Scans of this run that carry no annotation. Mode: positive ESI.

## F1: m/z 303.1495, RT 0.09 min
286.2314: 36 | 285.1755: 39 | 285.1494: 33 | 250.1859: 31 | 243.0078: 42 | 242.9444: 50 | 220.9651: 100 | 201.9673: 33 | 198.8889: 38 | 182.9738: 46 | 180.9745: 41 | 138.9650: 36 | 88.1080: 33 | 59.0612: 85

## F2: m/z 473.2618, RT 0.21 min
412.8667: 21 | 301.1387: 22 | 59.0617: 100

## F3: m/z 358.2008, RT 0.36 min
358.1982: 24 | 341.2059: 4 | 341.1710: 17 | 341.0831: 100 | 256.9578: 11 | 229.0354: 5 | 197.9663: 4

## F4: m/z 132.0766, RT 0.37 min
132.0729: 100 | 115.0493: 2 | 114.0631: 2 | 90.0535: 38 | 87.0519: 2 | 86.0953: 15 | 69.0686: 1

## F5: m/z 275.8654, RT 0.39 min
275.8664: 35 | 201.9339: 100 | 193.9896: 40 | 193.0356: 5 | 178.0200: 8 | 112.8958: 25

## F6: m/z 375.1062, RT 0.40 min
375.1063: 100 | 329.0608: 1 | 314.9800: 1 | 292.8754: 14 | 277.0711: 1 | 277.0268: 1 | 276.9002: 9 | 250.0566: 1 | 246.7796: 1 | 166.9489: 1 | 136.9395: 2 | 114.8930: 1 | 112.8955: 15

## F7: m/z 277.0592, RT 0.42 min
277.0591: 100 | 157.0483: 1 | 136.9406: 2 | 112.8950: 21 | 96.9197: 1

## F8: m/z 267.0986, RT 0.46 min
267.1011: 100 | 250.1430: 2 | 249.1843: 5 | 209.1210: 2 | 209.0563: 2 | 207.1328: 2 | 176.8759: 2 | 168.9489: 15 | 166.9489: 8 | 155.0411: 3 | 123.0805: 3 | 122.0718: 4 | 121.0653: 3 | 94.9298: 3

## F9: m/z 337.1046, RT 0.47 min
337.1083: 100 | 292.8851: 5 | 291.1109: 7 | 255.0963: 5 | 255.0192: 5 | 238.9098: 5 | 224.1030: 48 | 212.1026: 12 | 196.0729: 11 | 138.9384: 10 | 136.9406: 7 | 112.8960: 4 | 99.0565: 5 | 59.0633: 13

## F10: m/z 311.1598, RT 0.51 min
294.1425: 70 | 293.2288: 10 | 293.1707: 37 | 277.1698: 10 | 275.1933: 11 | 265.1245: 23 | 255.1207: 30 | 237.1118: 93 | 228.0318: 10 | 223.0725: 30 | 209.1168: 100 | 195.0448: 14 | 191.1044: 10 | 153.0592: 13

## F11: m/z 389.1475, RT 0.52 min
389.1466: 100 | 371.2673: 1 | 371.1980: 1 | 315.1050: 1 | 291.1376: 2 | 291.1266: 2 | 291.0751: 2 | 269.1304: 1 | 264.0582: 1 | 264.0226: 4 | 138.9732: 3 | 136.9728: 1 | 106.0737: 2 | 105.0688: 5

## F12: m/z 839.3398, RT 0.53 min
839.3422: 16 | 453.1674: 100 | 425.1363: 40

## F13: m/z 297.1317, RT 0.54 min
280.2278: 3 | 280.1639: 17 | 280.1319: 6 | 279.2314: 4 | 279.1921: 4 | 279.1230: 16 | 206.0887: 9 | 205.0840: 3 | 151.0745: 3 | 150.0264: 36 | 149.0237: 43 | 133.0647: 100 | 105.0695: 8 | 59.0640: 4

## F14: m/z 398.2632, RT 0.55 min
398.2674: 68 | 88.1129: 100

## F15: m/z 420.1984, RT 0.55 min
403.1768: 86 | 385.1579: 10 | 283.1183: 100 | 267.1225: 5 | 265.1066: 40 | 147.0634: 6 | 137.0616: 6 | 129.0546: 7 | 119.0483: 71

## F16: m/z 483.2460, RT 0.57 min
483.2486: 100 | 474.8519: 3 | 466.2406: 3 | 466.2052: 1 | 448.2869: 2 | 425.1416: 4 | 415.2115: 24 | 385.1592: 2 | 281.1353: 1 | 135.0834: 2 | 119.0861: 8 | 97.0781: 2 | 69.0465: 20

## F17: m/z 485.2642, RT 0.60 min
485.2651: 100 | 483.7198: 1 | 468.3453: 2 | 467.3192: 1 | 450.3551: 1 | 450.3338: 1 | 425.1398: 2 | 351.1752: 1 | 284.1832: 1 | 283.1808: 2 | 71.0618: 28 | 69.0459: 1

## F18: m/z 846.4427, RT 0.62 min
846.4426: 23 | 432.2378: 53 | 415.2114: 100 | 281.1385: 9 | 135.0801: 4 | 119.0855: 12

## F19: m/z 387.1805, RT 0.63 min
387.1848: 100 | 331.1304: 40 | 281.1035: 1 | 275.0655: 5 | 267.1266: 4 | 231.0775: 2 | 175.0155: 15 | 147.0633: 1 | 121.0646: 7 | 119.0497: 3 | 105.0698: 41

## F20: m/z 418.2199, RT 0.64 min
418.2208: 100 | 401.2501: 3 | 401.2119: 2 | 401.1611: 2 | 400.2082: 3 | 383.2372: 3 | 137.0872: 3 | 136.0830: 3 | 135.0782: 3 | 122.0987: 2 | 121.0927: 9 | 120.0891: 32 | 119.0853: 35 | 88.1108: 3

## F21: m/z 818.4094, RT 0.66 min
454.1714: 4 | 453.1769: 4 | 432.2367: 60 | 415.2127: 100 | 404.2125: 12 | 387.1884: 25 | 281.1371: 5 | 119.0851: 10

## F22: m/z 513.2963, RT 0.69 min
513.2971: 47 | 496.2440: 11 | 455.1709: 6 | 453.1599: 100 | 437.1940: 7 | 415.2183: 4 | 379.1078: 15 | 319.0868: 11 | 259.0649: 8 | 233.0489: 8 | 215.0362: 5 | 185.0119: 7 | 124.9903: 8 | 99.0920: 14

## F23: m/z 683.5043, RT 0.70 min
453.1654: 9 | 437.1926: 8 | 269.2943: 100

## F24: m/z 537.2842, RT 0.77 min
537.2811: 100 | 520.2913: 1 | 519.2109: 1 | 477.1479: 3 | 475.1501: 16 | 455.1705: 22 | 454.1750: 1 | 453.1680: 8 | 439.2036: 1 | 437.1963: 2 | 403.1969: 1 | 341.0866: 1 | 282.0533: 1 | 123.0913: 7

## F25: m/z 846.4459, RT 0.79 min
846.4433: 18 | 432.2381: 31 | 415.2114: 100 | 281.1383: 6 | 119.0855: 9

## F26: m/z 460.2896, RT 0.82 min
443.2072: 13 | 415.2126: 100 | 281.1392: 12 | 135.0801: 20 | 119.0857: 58

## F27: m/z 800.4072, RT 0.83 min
800.4169: 40 | 437.1957: 7 | 432.2377: 30 | 415.2134: 100 | 386.2113: 28 | 369.1822: 48 | 313.1188: 8 | 281.1434: 6 | 119.0854: 8

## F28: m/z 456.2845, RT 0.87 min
439.3313: 10 | 415.2189: 21 | 88.1125: 100 | 59.0625: 19

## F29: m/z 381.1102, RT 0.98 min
381.1109: 100 | 364.2203: 2 | 343.2253: 2 | 339.9736: 1 | 321.2396: 2 | 321.1508: 2 | 299.1557: 1 | 239.1374: 4 | 239.1262: 1 | 149.0226: 1 | 133.0662: 1 | 103.1334: 4 | 102.1289: 7 | 88.1125: 1

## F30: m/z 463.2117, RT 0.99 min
463.2126: 100 | 446.3228: 1 | 446.2557: 2 | 446.2296: 3 | 422.1853: 5 | 381.1159: 6 | 365.1273: 2 | 342.0261: 1 | 330.1140: 2 | 309.1749: 1 | 296.9587: 3 | 261.1281: 1 | 184.0779: 2 | 59.0627: 13

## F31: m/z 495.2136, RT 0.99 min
495.2141: 100 | 478.3072: 1 | 478.2868: 1 | 477.3179: 1 | 437.3777: 1 | 437.3597: 1 | 437.1828: 1 | 435.1575: 2 | 402.3381: 1 | 185.0759: 5 | 184.0728: 19 | 102.1277: 1 | 88.1100: 1 | 59.0629: 1

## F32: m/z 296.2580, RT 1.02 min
296.2552: 14 | 279.1597: 28 | 205.0863: 21 | 149.0234: 100

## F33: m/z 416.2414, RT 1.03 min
399.1956: 100 | 375.1963: 3 | 343.1305: 79 | 319.2803: 7 | 287.0693: 10 | 227.0428: 3 | 136.0854: 4 | 135.0788: 5 | 120.0885: 13 | 119.0853: 36

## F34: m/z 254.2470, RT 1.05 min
254.2495: 100 | 237.1903: 8 | 237.1699: 20 | 237.1355: 9 | 236.2029: 7 | 226.1506: 9 | 219.1106: 9 | 209.1296: 9 | 177.1632: 6 | 167.1510: 6 | 167.1182: 6 | 125.0696: 7 | 121.0985: 6 | 111.0508: 15

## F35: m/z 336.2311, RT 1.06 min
336.2293: 100 | 319.2549: 11 | 319.2032: 1 | 319.1808: 10 | 319.1427: 3 | 301.2355: 2 | 301.2196: 3 | 301.1645: 5 | 301.1497: 2 | 287.1566: 2 | 277.1794: 6 | 255.1440: 5 | 151.0898: 2 | 88.1116: 4

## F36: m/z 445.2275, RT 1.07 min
445.2229: 100 | 428.3226: 8 | 428.3032: 5 | 428.2646: 4 | 428.2238: 7 | 427.2610: 2 | 410.3157: 4 | 400.2386: 5 | 333.0989: 16 | 316.1856: 3 | 220.9723: 15 | 202.9602: 10 | 119.0909: 2 | 59.0633: 6

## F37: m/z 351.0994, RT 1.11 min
351.1024: 100 | 333.1731: 3 | 319.2260: 5 | 309.1406: 1 | 277.0904: 9 | 268.1731: 5 | 249.9417: 2 | 230.9806: 1 | 193.0652: 7 | 157.0997: 5 | 127.0915: 2 | 119.0863: 4 | 59.0617: 3

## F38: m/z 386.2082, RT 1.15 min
369.1870: 53 | 351.2027: 10 | 333.3021: 5 | 313.1200: 100 | 289.2728: 4 | 219.1378: 24 | 215.1406: 31 | 201.1253: 11 | 187.1092: 5 | 173.1275: 12 | 159.1145: 5 | 159.0784: 12 | 133.0705: 5 | 119.0860: 11

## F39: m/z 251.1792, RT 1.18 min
251.1766: 81 | 234.0940: 5 | 233.1879: 5 | 223.1469: 25 | 215.1799: 11 | 195.1129: 100 | 191.1854: 8 | 191.1749: 8 | 177.1061: 5 | 177.0582: 10 | 153.0716: 5 | 149.0333: 6 | 149.0214: 19 | 139.0473: 5

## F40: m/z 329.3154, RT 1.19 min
329.3143: 44 | 312.2267: 5 | 269.1908: 4 | 268.2645: 100 | 252.9967: 10 | 251.0046: 3 | 174.9909: 7 | 98.9846: 13

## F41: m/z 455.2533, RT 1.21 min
455.2546: 100 | 438.3455: 5 | 437.3355: 2 | 420.3157: 3 | 414.2437: 4 | 414.2231: 2 | 384.3406: 1 | 228.2317: 4 | 119.0828: 3 | 59.0629: 41

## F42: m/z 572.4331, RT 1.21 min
555.4114: 47 | 555.3994: 90 | 555.3215: 19 | 555.3049: 9 | 512.1632: 36 | 387.2963: 63 | 301.1329: 14 | 221.1463: 12 | 184.0750: 100 | 161.1183: 10 | 133.0910: 36 | 119.0862: 22 | 102.1262: 16 | 59.0672: 6

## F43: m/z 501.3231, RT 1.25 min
483.3448: 4 | 419.1679: 8 | 380.2615: 90 | 126.0447: 4 | 122.0709: 100 | 102.1301: 4 | 81.0449: 4 | 59.0633: 45

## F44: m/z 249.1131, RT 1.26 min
249.1139: 51 | 232.1677: 4 | 231.1043: 4 | 231.0921: 4 | 166.1345: 14 | 151.0682: 4 | 143.0833: 5 | 133.0975: 4 | 133.0645: 100 | 107.0848: 5 | 105.0702: 10 | 99.0414: 10 | 91.0566: 4

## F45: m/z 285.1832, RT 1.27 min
285.1792: 100 | 268.1743: 4 | 268.1270: 6 | 267.2299: 9 | 267.1814: 4 | 249.1617: 4 | 243.1936: 7 | 243.1606: 4 | 242.1350: 7 | 211.1157: 4 | 201.1245: 11 | 142.0841: 12 | 100.0378: 5 | 88.1147: 4

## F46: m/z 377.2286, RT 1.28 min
317.1846: 5 | 317.0175: 8 | 317.0016: 3 | 316.9850: 3 | 295.1030: 3 | 261.0424: 9 | 256.9633: 100 | 217.0517: 21 | 214.9531: 4 | 184.0716: 19 | 124.9977: 4 | 98.9758: 4 | 59.0595: 3

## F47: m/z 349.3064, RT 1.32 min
349.3082: 100 | 332.2977: 12 | 332.2784: 9 | 332.1994: 9 | 331.2128: 6 | 314.2852: 18 | 296.9105: 12 | 282.2486: 6 | 203.9587: 20 | 198.8856: 10 | 185.9606: 7 | 149.0195: 10 | 71.0572: 9 | 59.0628: 64

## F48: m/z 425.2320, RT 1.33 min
425.2305: 100 | 408.2670: 9 | 407.2788: 14 | 383.1737: 11 | 367.1870: 11 | 351.1956: 8 | 291.1636: 100 | 245.1175: 9 | 177.1233: 11 | 141.0913: 18 | 135.0866: 8 | 135.0776: 9 | 133.0641: 88 | 85.0315: 13

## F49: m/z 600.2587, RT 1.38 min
600.2589: 100 | 598.3413: 1 | 583.4497: 2 | 583.4155: 1 | 583.2097: 1 | 518.3093: 1 | 507.4056: 1 | 479.1891: 1 | 415.2481: 1 | 229.2196: 1 | 59.0627: 12

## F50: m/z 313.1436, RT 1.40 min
313.1474: 72 | 271.9396: 3 | 268.2630: 14 | 253.1585: 5 | 239.0717: 8 | 205.0868: 29 | 172.1739: 13 | 170.1224: 3 | 149.0233: 100 | 142.1574: 9 | 121.0293: 3 | 117.0715: 3 | 91.0538: 85 | 60.0453: 4

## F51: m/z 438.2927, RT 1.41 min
438.2963: 100 | 421.3555: 7 | 421.3225: 8 | 421.2934: 8 | 421.2575: 6 | 403.2640: 4 | 393.2643: 6 | 378.1428: 7 | 378.1279: 10 | 377.1266: 5 | 250.1794: 5 | 239.1475: 9 | 236.0621: 4 | 227.1998: 31

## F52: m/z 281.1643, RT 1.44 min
281.1643: 27 | 207.0937: 17 | 206.0886: 13 | 205.0844: 6 | 151.0283: 100 | 150.0266: 77 | 149.0217: 55 | 123.0329: 5 | 121.0330: 6

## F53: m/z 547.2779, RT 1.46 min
547.2772: 100 | 530.3754: 91 | 404.2281: 10 | 383.1390: 8 | 336.2566: 6 | 292.2336: 11 | 291.2327: 9 | 269.1998: 6 | 185.0734: 8 | 184.0737: 39 | 165.0907: 6 | 133.0849: 8 | 119.0871: 13 | 59.0634: 8

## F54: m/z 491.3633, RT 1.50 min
491.3598: 100 | 473.3155: 2 | 433.2333: 2 | 431.1649: 10 | 301.1363: 3 | 273.1884: 2 | 219.1789: 2 | 184.0717: 53 | 86.1013: 2

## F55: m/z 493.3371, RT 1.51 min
493.3305: 100 | 458.1804: 6 | 433.1672: 2 | 433.1276: 3 | 417.2882: 5 | 413.3316: 20 | 413.3159: 11 | 351.1228: 6 | 215.2667: 5 | 214.2571: 8 | 185.0751: 5 | 184.0746: 9 | 88.1100: 6 | 59.0635: 22

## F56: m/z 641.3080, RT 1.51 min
641.3078: 100 | 624.2593: 48 | 582.3472: 5 | 581.4194: 4 | 581.3262: 12 | 561.4001: 9 | 561.3740: 15 | 542.2154: 11 | 542.1799: 5 | 525.1982: 5 | 413.1440: 3 | 363.2982: 13 | 301.1419: 7 | 100.1116: 4

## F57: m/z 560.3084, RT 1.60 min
560.3147: 100 | 543.3825: 2 | 543.2105: 67 | 501.2440: 12 | 487.1479: 7 | 486.1559: 3 | 431.0876: 3 | 354.1961: 4 | 280.1177: 3 | 223.0490: 3 | 162.9575: 2 | 161.9967: 2

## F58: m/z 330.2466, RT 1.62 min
330.2444: 100 | 313.3043: 3 | 313.2351: 5 | 313.2212: 5 | 313.2066: 2 | 313.1408: 64 | 295.2647: 4 | 295.1990: 3 | 284.2361: 7 | 239.0671: 4 | 226.2512: 6 | 205.0861: 24 | 149.0220: 49 | 91.0549: 33

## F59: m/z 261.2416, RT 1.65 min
244.1954: 14 | 220.0211: 13 | 219.0185: 22 | 217.1852: 13 | 200.0223: 29 | 160.0054: 36 | 158.9966: 30 | 142.0304: 14 | 141.0038: 21 | 140.0049: 21 | 139.9958: 19 | 107.0755: 23 | 99.9794: 18 | 98.9755: 100

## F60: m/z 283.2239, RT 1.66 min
265.2708: 41 | 265.2478: 41 | 265.1760: 28 | 253.2673: 30 | 227.0855: 51 | 200.0939: 27 | 198.1594: 24 | 153.0311: 37 | 140.0665: 30 | 114.9591: 100 | 109.1034: 18 | 102.9674: 34 | 67.0611: 14 | 60.0547: 15

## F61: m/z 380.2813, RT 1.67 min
380.2814: 29 | 363.3106: 78 | 338.9678: 8 | 279.1544: 7 | 251.0419: 6 | 205.0923: 3 | 195.1226: 86 | 177.1089: 4 | 151.0956: 7 | 149.0166: 7 | 133.0841: 21 | 102.1272: 100 | 89.0625: 13 | 60.0845: 4

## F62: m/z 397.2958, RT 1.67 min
367.2905: 61 | 277.1982: 100 | 263.1385: 75 | 209.0682: 23 | 207.0998: 62 | 207.0862: 17 | 175.1483: 11 | 149.0279: 10 | 135.0768: 19 | 133.0989: 18 | 119.0853: 26 | 107.0872: 29 | 101.0216: 24 | 88.1159: 11

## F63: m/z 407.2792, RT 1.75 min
407.2825: 54 | 279.1641: 10 | 279.1479: 3 | 261.1420: 7 | 239.1490: 9 | 167.0313: 16 | 149.0232: 100 | 129.1264: 6 | 129.0996: 4 | 113.1338: 3 | 111.1183: 7 | 69.0726: 4 | 57.0730: 4

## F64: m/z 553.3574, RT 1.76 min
553.3561: 100 | 536.2916: 1 | 493.2693: 1 | 432.2927: 23 | 432.1870: 1 | 412.3087: 1 | 126.0362: 2 | 122.0707: 17 | 88.1136: 1 | 59.0622: 1

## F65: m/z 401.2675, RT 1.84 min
401.2670: 100 | 384.2789: 1 | 384.2195: 1 | 383.3364: 1 | 341.2189: 2 | 341.1972: 1 | 341.0959: 3 | 341.0842: 1 | 312.2972: 1 | 296.9501: 1 | 281.1792: 10 | 240.2306: 1 | 88.1173: 1 | 59.0623: 2

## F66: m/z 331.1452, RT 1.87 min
331.1454: 20 | 314.1476: 8 | 313.1338: 11 | 281.1001: 4 | 235.1475: 100 | 223.1453: 9 | 220.1228: 55 | 219.1271: 3 | 205.1004: 4 | 150.0235: 3 | 149.0227: 5 | 91.0554: 4

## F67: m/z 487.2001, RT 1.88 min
487.1978: 100 | 470.3084: 8 | 444.2937: 2 | 444.2610: 1 | 443.1699: 2 | 427.2295: 4 | 353.1235: 8 | 293.1800: 1 | 219.0584: 7 | 219.0450: 2 | 209.0788: 3 | 161.0195: 2 | 157.0654: 1 | 59.0616: 1

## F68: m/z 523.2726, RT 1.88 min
523.2676: 100 | 505.3471: 6 | 394.3449: 1 | 340.3386: 1 | 340.3211: 1 | 185.0747: 3 | 184.0728: 9 | 124.9976: 1 | 104.1077: 2 | 59.0627: 14

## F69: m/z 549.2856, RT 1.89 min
547.6237: 10 | 532.2810: 100 | 531.3541: 10 | 490.2352: 59 | 489.2370: 10 | 437.1895: 22 | 415.2026: 5 | 247.1365: 6 | 185.0749: 23 | 184.0719: 39 | 133.0637: 6 | 119.0842: 17 | 104.1067: 11 | 59.0616: 14

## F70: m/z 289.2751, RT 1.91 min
272.2227: 91 | 272.1598: 46 | 272.1528: 18 | 272.1144: 27 | 257.2307: 35 | 254.2245: 100 | 254.1917: 9 | 236.1882: 76 | 125.0650: 6 | 115.0717: 6 | 102.1309: 6 | 88.1132: 41 | 81.0742: 10 | 59.0605: 8

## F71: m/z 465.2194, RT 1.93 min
465.2250: 58 | 448.3119: 6 | 448.2242: 20 | 331.1432: 65 | 313.1353: 14 | 301.1402: 18 | 299.1378: 7 | 281.1071: 15 | 237.1620: 27 | 235.1474: 100 | 225.0679: 7 | 223.1512: 7 | 220.1239: 21 | 59.0631: 93

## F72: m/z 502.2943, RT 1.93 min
502.2885: 100 | 485.3510: 6 | 485.3286: 4 | 485.2924: 21 | 459.2486: 39 | 441.2434: 5 | 441.2183: 3 | 422.3852: 6 | 405.3607: 14 | 339.2935: 3 | 339.2845: 6 | 337.2005: 5 | 189.1136: 5 | 133.1010: 8

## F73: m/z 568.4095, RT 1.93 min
568.4091: 23 | 510.3537: 100 | 492.3396: 4 | 184.0726: 10

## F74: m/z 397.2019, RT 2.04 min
397.2042: 100 | 379.3006: 27 | 352.3462: 7 | 352.3203: 17 | 352.3027: 7 | 335.2886: 17 | 315.2569: 5 | 263.1397: 7 | 263.1203: 4 | 199.1159: 4 | 133.0683: 8 | 119.0847: 39 | 88.1143: 5 | 83.0525: 6

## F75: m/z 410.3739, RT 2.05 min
410.3743: 100 | 393.2224: 2 | 392.1848: 1 | 375.2064: 3 | 351.2536: 3 | 187.1049: 2 | 132.1402: 2 | 84.0785: 1 | 59.0634: 18

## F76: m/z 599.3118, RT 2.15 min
599.3105: 100 | 582.2401: 2 | 531.3162: 4 | 531.2733: 47 | 411.1743: 2 | 397.1998: 5 | 308.1326: 2 | 307.1175: 2 | 263.1243: 3 | 219.1793: 2 | 133.0651: 2 | 119.0867: 11 | 69.0457: 8

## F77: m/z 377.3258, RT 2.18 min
377.3221: 81 | 360.3015: 6 | 359.2387: 6 | 321.0356: 13 | 295.1963: 35 | 261.0439: 20 | 256.9654: 98 | 217.0611: 16 | 195.1226: 100 | 151.0945: 9 | 147.0214: 8 | 133.0891: 17 | 98.9764: 9 | 89.0604: 25

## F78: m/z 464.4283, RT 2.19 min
464.4300: 100 | 447.3094: 5 | 446.3295: 2 | 343.0103: 2 | 310.3058: 3 | 303.2390: 6 | 292.3005: 6 | 223.0680: 2 | 185.0813: 2 | 171.1397: 6 | 102.1262: 2 | 88.1133: 53

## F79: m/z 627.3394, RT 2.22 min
627.3451: 100 | 610.4404: 3 | 610.2759: 8 | 592.5161: 2 | 569.2137: 2 | 567.0761: 2 | 554.2002: 2 | 531.2681: 2 | 415.2511: 1 | 371.2518: 1 | 301.2064: 1 | 301.1337: 2 | 219.1741: 3 | 97.0771: 20

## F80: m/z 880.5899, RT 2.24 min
880.5803: 64 | 862.5206: 3 | 821.3824: 4 | 820.6755: 4 | 820.5203: 3 | 548.3021: 44 | 531.2747: 100 | 411.1860: 4 | 397.2022: 6 | 350.3253: 13 | 333.3030: 7 | 307.1156: 3 | 151.0962: 4 | 119.0873: 6

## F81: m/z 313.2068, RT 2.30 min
313.2112: 23 | 295.1934: 100 | 281.2501: 6 | 239.0730: 5 | 212.1283: 6 | 205.0849: 37 | 165.1319: 5 | 149.0225: 92 | 91.0551: 81

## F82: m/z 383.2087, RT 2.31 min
324.3418: 6 | 323.1827: 9 | 323.1699: 7 | 301.2089: 52 | 301.1392: 100 | 211.0518: 11 | 195.0398: 4 | 177.0328: 6 | 147.0806: 4 | 135.0203: 6 | 119.0864: 45 | 115.0612: 5 | 83.0515: 8 | 81.0744: 4

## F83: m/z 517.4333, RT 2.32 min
517.4381: 100 | 500.3397: 4 | 461.1783: 9 | 459.2056: 5 | 457.3226: 3 | 457.2402: 3 | 457.1588: 6 | 457.1398: 3 | 405.1297: 10 | 405.1151: 5 | 396.3002: 2 | 369.1778: 4 | 119.0876: 1 | 59.0626: 19

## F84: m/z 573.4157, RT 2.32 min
573.4085: 100 | 556.3951: 5 | 555.3795: 7 | 513.2265: 9 | 513.1782: 2 | 513.1327: 6 | 453.1820: 34 | 415.2959: 2 | 317.1912: 5 | 317.1773: 4 | 295.1956: 5 | 261.0396: 7 | 256.9623: 2 | 217.0538: 4

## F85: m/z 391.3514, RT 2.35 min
391.3499: 5 | 279.1567: 10 | 261.1463: 5 | 167.0361: 16 | 149.0229: 100

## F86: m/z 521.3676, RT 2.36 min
521.3687: 100 | 504.3481: 46 | 461.3424: 2 | 459.3392: 2 | 459.3059: 2 | 443.3135: 4 | 429.3080: 2 | 417.1839: 2 | 382.2701: 2 | 310.1619: 3 | 184.0823: 3 | 59.0788: 3 | 59.0640: 17

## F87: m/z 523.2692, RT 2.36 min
523.2709: 100 | 506.3659: 5 | 505.3363: 1 | 482.1998: 1 | 465.2492: 1 | 463.3121: 4 | 463.1890: 3 | 393.2285: 1 | 331.1415: 3 | 327.2217: 1 | 235.1602: 1 | 235.1433: 1 | 184.0723: 2 | 59.0627: 10

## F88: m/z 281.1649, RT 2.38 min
281.1674: 22 | 207.0916: 14 | 206.0913: 9 | 205.0839: 5 | 151.0280: 100 | 150.0264: 72 | 149.0221: 54 | 123.0323: 4 | 121.0298: 5

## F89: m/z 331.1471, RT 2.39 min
331.1457: 100 | 314.2837: 13 | 314.1485: 14 | 313.3414: 8 | 282.2521: 13 | 251.1432: 8 | 237.1621: 9 | 236.1175: 6 | 235.1476: 65 | 225.0721: 7 | 220.1244: 77 | 205.1013: 8 | 149.0217: 9 | 91.0572: 7

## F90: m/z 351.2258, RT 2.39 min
351.2256: 100 | 334.3114: 11 | 334.2915: 10 | 267.1431: 3 | 235.1599: 1 | 167.0810: 2 | 165.1138: 2 | 152.1040: 4 | 151.0959: 7 | 133.0901: 3 | 127.0853: 1 | 89.0614: 2 | 84.0852: 2 | 59.0631: 3

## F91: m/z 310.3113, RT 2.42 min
310.3107: 100 | 293.2495: 22 | 293.1776: 61 | 292.2817: 9 | 275.2564: 11 | 275.2292: 11 | 265.1747: 8 | 257.2288: 14 | 237.1090: 11 | 227.1489: 10 | 209.1262: 16 | 149.0291: 15 | 149.0218: 26 | 101.0623: 10

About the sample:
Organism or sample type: Homo sapiens
Medium: delipidated serum DMEM
Treatment: oleic acid 200 uM
Time: 24 h
Method: positive mode QTOF lipidomics
Strain: HuH-7 Lok
Material: cultured hepatoma cells
Genotype: PPP1R3B overexpression
Data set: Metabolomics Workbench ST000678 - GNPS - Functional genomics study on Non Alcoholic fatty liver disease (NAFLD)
